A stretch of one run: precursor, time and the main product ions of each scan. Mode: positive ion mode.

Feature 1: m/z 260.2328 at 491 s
mid, 5 to 30%: m/z 105.0328	107.0717	112.1116	116.0613	117.0695	130.0626	131.0515	132.0799	140.1056	144.0805	148.0988	171.0689	212.1075	214.1211	216.0853	217.0870	218.1182
high, over 30%: m/z 105.0675	115.0537	120.0798	146.0967	147.1038	149.1053	160.1116	199.0994	227.0944	228.1011	244.1130

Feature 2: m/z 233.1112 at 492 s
mid, 5 to 30%: m/z 105.0322	105.0693	110.0596	116.0566	130.0709	145.0655	156.0646	156.0807	157.0846	165.0699	172.0752	173.1158	183.1004	190.0761	199.0994	201.1104	203.0836	217.0879	229.1046	230.0976
high, over 30%: m/z 115.0534	127.0533	128.0611	129.0677	138.0550	154.0651	155.0609	186.0916

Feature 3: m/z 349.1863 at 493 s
low, up to 5%: m/z 112.0753	146.0968	202.1206	221.1350
mid, 5 to 30%: m/z 117.0694	128.0614	129.0696	131.0692	144.0803	147.0791	168.0800	184.1120	185.1073	186.0927	226.1234
high, over 30%: m/z 130.0647	220.1330

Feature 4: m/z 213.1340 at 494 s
mid, 5 to 30%: m/z 96.0804	98.0591	103.0535	107.0588	115.0542	117.0704	120.0673	124.0741	136.0965	143.0730	144.0814	153.1122	155.0625	156.0800	164.1318	170.0975	171.0926	180.0815	184.0981	211.1225
high, over 30%: m/z 121.0754	122.0833	128.0614	129.0682	135.0912	183.0918	197.1070	198.1147

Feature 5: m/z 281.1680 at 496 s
mid, 5 to 30%: m/z 95.0841	98.0601	105.0320	106.0719	128.9955	131.0520	139.0987	143.0733	153.9522	161.0869	164.1097	178.0740	199.0933	203.0855	219.1049	221.0946	244.1138	252.0620	252.0837	253.0629	278.1690	279.0858
high, over 30%: m/z 144.0456	191.0847	192.0941	193.0950	202.0777	220.0884

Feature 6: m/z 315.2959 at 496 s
high, over 30%: m/z 98.0584	100.0742	103.0532	105.0311	105.0682	117.0686	125.0407	129.0705	130.0733	131.0728	132.0745	146.0955	147.0257	147.0999	148.0825	158.9807	162.0919	162.9713	163.0974	164.1030	165.1059	175.1327	194.0839	204.0861	228.1242	271.1220	279.0828	312.1865

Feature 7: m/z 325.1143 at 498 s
mid, 5 to 30%: m/z 110.0597	118.9812	120.0804	129.0698	134.9540	134.9763	142.0298	146.0955	147.0800	151.0868	164.1076	186.0913	188.1063	189.1354	205.1181	226.0859	240.1081	242.0815	253.0959	268.0835	282.1334	297.0877	297.1216	298.0895	298.1268
high, over 30%: m/z 152.9466	269.0915	281.1286

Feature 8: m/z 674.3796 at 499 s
low, up to 5%: m/z 219.1226	276.1555	287.1740
mid, 5 to 30%: m/z 99.0795	117.0902	131.0699	134.0891	144.0766	155.0987	166.0901	168.1071	175.0965	188.1032	190.1201	199.1247	210.1173	212.1331	221.1384	232.1296	243.1508	254.1420	265.1650	309.1905
high, over 30%: m/z 102.0663	124.0801	133.0852	146.0932	177.1121

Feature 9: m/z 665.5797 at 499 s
low, up to 5%: m/z 212.1333	353.2161
mid, 5 to 30%: m/z 99.0795	117.0902	131.0701	134.0888	144.0762	155.0986	157.1221	166.0901	168.1069	175.0971	188.1037	190.1202	199.1250	210.1159	221.1386	232.1294	243.1508	254.1429	265.1645	276.1556	309.1914
high, over 30%: m/z 102.0663	124.0800	133.0853	146.0935	177.1126

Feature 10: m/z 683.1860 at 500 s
low, up to 5%: m/z 113.0583	276.1566
mid, 5 to 30%: m/z 99.0795	102.0661	117.0905	131.0700	134.0890	144.0761	155.0987	157.1228	166.0899	168.1070	175.0965	188.1031	190.1195	199.1253	210.1157	212.1337	232.1292	243.1506	254.1432	265.1647	309.1909
high, over 30%: m/z 124.0800	133.0854	146.0934	177.1122	221.1386

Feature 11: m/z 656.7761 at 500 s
low, up to 5%: m/z 134.0891
mid, 5 to 30%: m/z 99.0794	111.0715	113.0588	117.0899	131.0703	144.0762	146.0931	155.0986	166.0901	168.1073	188.1028	190.1205	199.1254	210.1163	221.1385	232.1308
high, over 30%: m/z 102.0664	124.0800	133.0853	177.1122

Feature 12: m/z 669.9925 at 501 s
mid, 5 to 30%: m/z 99.0796	111.0715	113.0585	115.0746	117.0902	131.0693	134.0896	144.0766	155.0985	166.0900	168.1075	178.1115	188.1045	190.1194	199.1254	210.1163	221.1388	232.1284	254.1437
high, over 30%: m/z 102.0664	124.0803	133.0852	146.0933	177.1125

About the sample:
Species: Photorhabdus or Xenorhabdus
Acquired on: impact
Preparation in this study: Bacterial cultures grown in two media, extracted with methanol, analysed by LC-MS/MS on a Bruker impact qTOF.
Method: Bruker impact qTOF LC-MS/MS
Extract: methanol
Material: bacterial culture extract
Project: PhotoXeno Thai screen
Keywords: Thailand, Bacteria, Xenorhabdus, Photorhabdus
MassIVE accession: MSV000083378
